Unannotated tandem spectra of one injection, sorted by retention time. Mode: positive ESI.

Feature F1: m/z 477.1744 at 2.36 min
174.0773 22
174.0975 11
191.1041 100
192.1064 28
258.1877 10
361.2098 10
362.0507 11
459.1627 9
460.2206 11
477.1698 68

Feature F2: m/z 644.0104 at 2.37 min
289.9477 8
333.0729 7
346.7445 7
600.9334 9
602.0338 15
630.2205 8
641.0032 29
641.5153 9
642.4991 10
644.0099 100

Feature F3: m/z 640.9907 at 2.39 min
108.9936 21
257.0048 22
301.9052 23
350.9558 26
386.9752 31
434.9306 26
539.1285 28
582.0120 31
602.0281 39
640.9995 100

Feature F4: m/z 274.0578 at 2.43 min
80.0496 100
126.0114 23
141.0467 8
142.0046 11
145.0774 9
167.0281 24
169.0205 8
211.0170 20
218.0651 9
227.0087 10

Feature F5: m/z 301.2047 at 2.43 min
89.0597 26
133.0855 26
177.1119 9
195.1237 5
239.1487 2
283.1749 100
284.1772 16

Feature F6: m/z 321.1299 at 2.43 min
251.0768 2
261.1314 12
262.1320 4
275.1172 2
319.1367 100
321.1317 11

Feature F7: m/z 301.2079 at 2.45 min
89.0595 32
130.9343 2
133.0860 30
134.0906 6
177.1124 18
195.1194 5
283.1764 100
284.1781 15
285.1928 3
292.0843 2

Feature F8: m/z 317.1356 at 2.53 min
86.0977 5
126.0105 6
137.0578 8
148.0719 6
151.0719 35
189.0877 100
207.0962 26
261.1076 24
299.1268 18
317.1387 32

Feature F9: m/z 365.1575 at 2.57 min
145.0185 6
168.1591 7
171.1411 8
187.1362 7
251.1010 6
305.1580 11
306.1616 7
319.1502 9
363.1604 90
365.1555 100

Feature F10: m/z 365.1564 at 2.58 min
305.1548 13
306.1601 3
363.1622 100
365.1597 13

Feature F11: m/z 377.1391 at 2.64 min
98.9816 34
126.9784 32
232.9191 25
277.0520 37
301.1313 31
319.1388 100
342.1157 25
345.9073 32
360.1354 36
366.3597 27

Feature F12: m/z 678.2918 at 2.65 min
147.0918 80
148.0985 9
359.1005 18
360.1009 9
375.9424 12
575.1668 10
600.5833 9
642.0972 9
642.2641 11
678.2972 100

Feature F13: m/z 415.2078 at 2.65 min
130.0482 9
159.9365 9
169.0597 9
175.1064 9
187.0703 14
211.0791 12
236.0942 7
306.8693 7
412.8000 7
415.2101 100

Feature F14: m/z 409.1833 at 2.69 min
149.0715 4
199.9481 4
276.9387 5
301.1148 4
323.1931 5
349.1752 4
359.6878 4
371.2201 6
407.1873 100
409.1878 89

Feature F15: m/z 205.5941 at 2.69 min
95.0136 15
126.0445 23
127.0485 16
145.0184 33
152.0543 16
161.0646 100
181.0347 16
183.0727 28
184.0773 27
189.0492 16

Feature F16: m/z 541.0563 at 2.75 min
156.0114 45
157.0103 2
271.0316 100
272.0366 7
273.0276 13

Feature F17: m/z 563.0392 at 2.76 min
156.0125 2
271.0323 7
293.0142 100
294.0159 14
295.0145 12
311.0249 4
439.0257 2

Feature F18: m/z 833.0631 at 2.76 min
127.1111 2
271.0284 5
293.0132 100
294.0178 15
295.0196 3
311.0288 5
563.0389 16
564.0397 6

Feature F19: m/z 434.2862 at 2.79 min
89.0601 40
133.0859 42
177.1129 16
221.1376 6
327.1994 4
397.2491 3
415.2531 100
416.2603 21
417.2596 5
432.2805 33

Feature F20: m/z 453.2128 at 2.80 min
393.2078 9
394.2168 3
451.2148 100
453.2128 22

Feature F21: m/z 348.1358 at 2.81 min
189.0858 14
205.0763 18
219.0575 13
242.0899 14
261.0588 12
261.1033 100
262.1025 15
284.1406 15
304.1460 90
330.1302 15

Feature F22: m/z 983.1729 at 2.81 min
221.0760 2
261.1034 11
318.1613 27
319.1669 6
362.1518 100
363.1540 14
364.1574 3
447.8470 3

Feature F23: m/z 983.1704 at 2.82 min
261.1044 25
316.1442 3
318.1614 24
319.1685 6
362.1513 100
363.1554 26
364.1541 3

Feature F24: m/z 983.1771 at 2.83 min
127.0408 2
261.1030 24
318.1604 36
319.1633 6
362.1515 100
363.1553 19
364.1531 3

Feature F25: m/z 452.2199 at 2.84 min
138.0459 11
175.0880 14
225.1018 10
271.0989 13
313.2193 13
318.1110 13
393.2084 31
394.2109 20
449.2473 14
452.2141 100

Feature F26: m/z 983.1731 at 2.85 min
219.0593 4
261.1028 12
262.1079 5
316.1450 3
318.1613 32
319.1622 2
362.0983 2
362.1522 100
363.1564 22
364.1527 4

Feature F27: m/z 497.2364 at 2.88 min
154.0160 3
241.1069 3
272.1172 3
338.9052 3
382.0166 4
390.1055 3
469.3572 3
495.1972 5
495.2437 40
497.2378 100

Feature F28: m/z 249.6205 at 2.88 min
75.0863 27
152.0612 17
161.0660 33
174.0750 37
181.0342 15
199.0639 19
205.0890 33
207.0520 39
227.1017 100
233.0719 44

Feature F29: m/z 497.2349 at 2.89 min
437.2365 13
438.2388 4
495.1854 3
495.2427 100
497.2334 22

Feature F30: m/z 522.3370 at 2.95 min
89.0604 26
133.0861 33
177.1117 17
221.1375 6
265.1653 4
503.3060 100
504.3077 23
505.3098 5
520.3315 74
522.3394 7

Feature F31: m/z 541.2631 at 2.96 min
129.0667 4
131.9783 5
228.1744 4
275.0982 4
285.0546 4
346.1399 4
423.0534 4
437.2475 4
539.2710 39
541.2636 100

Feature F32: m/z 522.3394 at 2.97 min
89.0599 43
133.0860 45
177.1123 19
221.1381 8
265.1647 5
503.3061 100
504.3096 27
505.3091 6
520.3333 95
522.3414 6

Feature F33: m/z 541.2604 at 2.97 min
262.1142 4
333.9472 4
389.0710 3
400.9668 3
415.1140 4
481.2593 4
482.7314 3
533.0860 3
539.2704 42
541.2650 100

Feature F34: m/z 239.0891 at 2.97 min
109.0997 8
110.0771 8
131.0690 8
133.0854 16
147.0882 8
156.9854 8
177.0655 9
177.0940 8
216.9144 11
239.0873 100

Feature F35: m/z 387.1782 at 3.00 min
175.0707 12
189.0963 11
215.1034 40
276.7688 10
277.1408 56
325.1966 11
342.1328 10
381.7315 10
385.2222 15
387.1754 100

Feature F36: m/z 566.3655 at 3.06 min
89.0601 33
133.0861 45
134.0906 5
177.1125 13
221.1366 4
547.3334 73
548.3369 21
549.3394 7
564.3581 100
566.3612 6

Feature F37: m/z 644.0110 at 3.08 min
187.0288 29
253.1006 22
389.2038 23
440.8596 27
474.7638 23
487.1360 24
549.6916 29
602.0215 44
622.0340 27
641.0063 100

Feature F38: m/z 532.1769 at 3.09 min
132.0436 12
221.1042 29
247.1234 18
356.1421 24
362.1121 12
396.1915 16
403.1032 14
406.1018 38
487.1272 12
532.1728 100

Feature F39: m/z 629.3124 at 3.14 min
178.0899 6
334.6798 6
447.0402 5
466.8839 6
495.2737 7
525.2949 6
536.6712 6
569.3440 8
627.3231 46
629.3167 100

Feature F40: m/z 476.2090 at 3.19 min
133.0908 11
236.0770 25
262.0900 48
286.0917 11
288.0984 22
326.1301 12
423.1849 14
440.1993 18
458.1974 19
476.2091 100

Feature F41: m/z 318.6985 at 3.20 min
80.0548 22
89.0598 84
102.0677 16
133.0855 100
134.0897 14
146.0952 19
155.0977 18
177.1136 26
283.1049 15
301.1195 22

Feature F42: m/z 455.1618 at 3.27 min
133.0831 6
140.1069 100
304.0772 5
319.1432 7
373.1483 10
390.0038 5
391.1651 84
392.1697 16
393.1620 28
394.1698 5

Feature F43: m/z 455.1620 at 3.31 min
140.1071 100
141.1088 6
234.0556 2
319.1622 3
322.1409 2
373.1480 5
374.1544 3
391.1615 63
392.1685 14
393.1624 22

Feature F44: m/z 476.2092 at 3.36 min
190.0717 15
216.0833 16
236.0740 22
262.0873 35
288.1082 21
380.1667 16
381.1761 30
440.1843 34
458.1979 42
476.2092 100

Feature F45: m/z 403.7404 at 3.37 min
89.0608 100
133.0858 35
144.0782 33
166.0923 21
177.1121 34
188.1047 16
221.1424 17
381.1960 18
384.2403 24
395.2302 33

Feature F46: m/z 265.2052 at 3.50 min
88.0760 9
154.9390 4
173.9968 4
203.1225 4
205.1638 6
206.1760 7
207.1642 9
235.1734 21
244.1813 31
265.2039 100

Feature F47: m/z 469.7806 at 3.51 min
89.0612 95
133.0854 64
177.1120 59
199.1239 25
210.1182 32
232.1321 37
243.1476 33
458.7991 22
459.2854 31
461.2648 100

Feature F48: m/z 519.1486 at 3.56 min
177.1211 6
229.0473 10
280.9750 6
343.0582 7
343.1136 100
344.1181 16
345.1148 9
376.9306 5
479.1292 6
519.1461 76

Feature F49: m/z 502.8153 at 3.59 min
89.0605 79
133.0854 100
144.0757 22
177.1116 85
188.1024 26
221.1385 47
243.1516 36
254.1437 17
494.3005 22
501.2605 40

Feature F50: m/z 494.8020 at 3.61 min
89.0597 73
124.0798 23
133.0872 82
155.0969 17
177.1123 100
193.0473 24
199.1270 27
237.1427 21
265.1623 27
475.1766 19

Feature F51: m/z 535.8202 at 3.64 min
89.0593 75
133.0850 100
177.1130 43
188.1039 34
193.0509 66
221.1390 37
232.1273 32
276.1581 29
527.3051 67
527.8076 43

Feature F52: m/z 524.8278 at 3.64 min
89.0599 100
102.0675 16
133.0860 67
166.0905 28
177.1104 38
221.1380 52
232.1293 14
243.1590 15
484.2804 16
523.2712 26

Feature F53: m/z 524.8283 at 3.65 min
87.0423 18
89.0576 52
133.0845 100
177.1110 39
199.1265 24
221.1381 54
309.1823 17
439.1613 17
463.1974 27
523.2757 25

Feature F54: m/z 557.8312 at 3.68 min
89.0593 56
133.0851 56
166.0910 35
177.1107 45
210.1171 40
254.1427 36
549.3183 83
549.8180 51
550.3181 32
557.8310 100

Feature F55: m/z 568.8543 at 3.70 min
89.0602 87
131.0715 15
133.0858 100
144.0786 26
166.0900 14
177.1131 41
210.1198 14
221.1358 42
567.2972 39
568.8485 14

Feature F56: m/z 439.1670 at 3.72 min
140.1067 44
141.1114 8
349.1533 8
373.1162 4
373.1554 3
374.1591 5
391.1628 100
392.1632 19
393.1650 29
439.1668 9

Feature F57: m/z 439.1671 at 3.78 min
140.1070 86
141.1092 8
331.1451 4
373.1544 9
375.1491 4
391.1631 100
392.1678 16
393.1596 26
421.1588 7
439.1675 4

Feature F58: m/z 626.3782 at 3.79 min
89.0600 12
133.0861 13
177.1112 8
221.1390 7
245.9371 6
541.0080 7
622.0299 7
623.0318 100
623.8683 4
624.0327 25

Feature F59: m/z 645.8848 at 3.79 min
89.0611 30
133.0843 42
177.1102 25
188.1051 14
637.3616 18
637.8649 15
643.4122 31
643.9133 23
644.0191 34
645.8850 100

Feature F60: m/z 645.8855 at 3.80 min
89.0600 46
133.0851 45
177.1109 24
221.1393 19
232.1274 16
637.8700 18
643.4026 22
643.9131 15
644.0081 30
645.8840 100

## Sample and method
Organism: Homo sapiens
Mass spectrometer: maXis impact HD
Material: stool (fecal swab)
Extract: 90% ethanol-water
Method: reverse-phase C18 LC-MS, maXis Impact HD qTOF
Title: American Gut Phase 1 - Metabolomics
